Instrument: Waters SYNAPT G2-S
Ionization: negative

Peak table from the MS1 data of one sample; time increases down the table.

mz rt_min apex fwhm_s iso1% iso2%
201.119 10.30 2.1e2 107 - -
467.389 10.30 1.8e2 44 - -
337.162 10.30 1.7e2 93 - -
165.029 10.35 2.3e2 102 - -
381.361 10.35 2.1e2 72 - -
285.242 10.35 2.0e2 38 - -
168.038 10.35 2.0e2 84 - -
282.250 10.35 1.9e2 52 - -
265.110 10.35 1.3e2 32 - -
323.119 10.40 2.0e2 69 - -
253.082 10.40 1.8e2 84 - -
237.082 10.40 1.7e2 41 - -
255.161 10.40 1.6e2 32 - -
331.115 10.40 1.5e2 29 - -
195.036 10.40 1.1e2 26 - -
295.174 10.45 2.5e2 166 - -
239.070 10.45 2.5e2 73 - -
257.040 10.45 2.2e2 23 - -
792.435 10.45 2.0e2 23 - -
379.166 10.45 1.9e2 70 - -
395.246 10.45 1.8e2 61 - -
342.197 10.45 1.8e2 44 - -
214.055 10.45 1.8e2 32 - -
274.980 10.45 1.7e2 70 - -
351.142 10.45 1.7e2 18 - -
441.185 10.45 1.4e2 29 - -
333.201 10.45 1.3e2 32 - -
485.254 10.45 1.3e2 32 - -
197.031 10.45 1.3e2 38 - -
381.186 10.50 2.4e2 23 - -
236.911 10.50 2.2e2 142 - -
489.277 10.50 1.9e2 55 - -
151.049 10.50 1.7e2 44 - -
117.930 10.50 1.7e2 69 - -
186.938 10.50 1.5e2 35 - -
378.905 10.50 1.5e2 21 - -
329.190 10.50 1.4e2 20 - -
313.170 10.56 2.5e2 93 - -
250.147 10.56 2.5e2 64 - -
380.147 10.56 1.9e2 49 - -
145.060 10.56 1.6e2 67 - -
69.007 10.56 1.4e2 26 - -
599.343 10.61 2.0e2 55 - -
158.901 10.61 1.9e2 105 - -
367.166 10.61 1.8e2 23 - -
235.067 10.61 1.5e2 55 - -
238.935 10.61 1.5e2 52 - -
208.030 10.61 1.5e2 61 - -
229.095 10.61 1.5e2 26 - -
554.228 10.68 2.5e2 46 - -
181.017 10.68 2.2e2 95 - -
186.120 10.68 2.1e2 136 - -
571.314 10.68 1.9e2 289 - -
411.168 10.68 1.7e2 38 - -
439.362 10.68 1.6e2 49 - -
411.332 10.68 1.5e2 96 - -
395.162 10.68 1.3e2 23 - -
285.205 10.74 3.0e2 261 - -
477.303 10.74 2.3e2 396 - -
585.328 10.74 2.3e2 248 - -
492.329 10.74 1.8e2 55 - -
503.295 10.74 1.6e2 95 - -
453.376 10.74 1.5e2 20 - -
243.198 10.74 1.4e2 38 - -
491.318 10.79 3.0e2 232 - -
290.138 10.79 1.9e2 139 - -
171.073 10.79 1.4e2 29 - -
253.111 10.79 1.2e2 29 - -
408.176 10.84 2.2e2 181 - -
395.235 10.84 2.2e2 67 - -
565.290 10.84 1.9e2 29 - -
725.456 10.84 1.7e2 41 - -
368.225 10.84 1.4e2 26 - -
215.169 10.84 1.4e2 23 - -
291.076 10.84 1.3e2 21 - -
152.044 10.89 2.6e2 78 - -
349.233 10.89 1.9e2 116 - -
397.318 10.89 1.7e2 177 - -
337.230 10.89 1.7e2 26 - -
173.038 10.89 1.5e2 32 - -
98.950 10.89 1.4e2 38 - -
299.197 10.89 9.9e1 18 - -
510.282 10.94 1.6e2 46 - -
131.003 10.94 1.5e2 18 - -
269.137 10.94 1.4e2 26 - -
197.160 10.94 1.3e2 58 - -
641.383 10.94 1.3e2 18 - -
313.197 10.99 2.6e2 98 - -
124.051 10.99 2.6e2 40 - -
267.156 10.99 2.3e2 23 - -
337.177 10.99 2.3e2 183 - -
468.197 10.99 2.0e2 104 - -
251.098 10.99 2.0e2 23 - -
387.273 10.99 1.8e2 273 - -
237.114 10.99 1.6e2 81 - -
224.060 10.99 1.2e2 38 - -
86.998 11.04 1.7e2 67 - -
298.953 11.04 1.3e2 26 - -
223.032 11.04 1.3e2 38 - -
505.327 11.09 2.0e2 26 - -
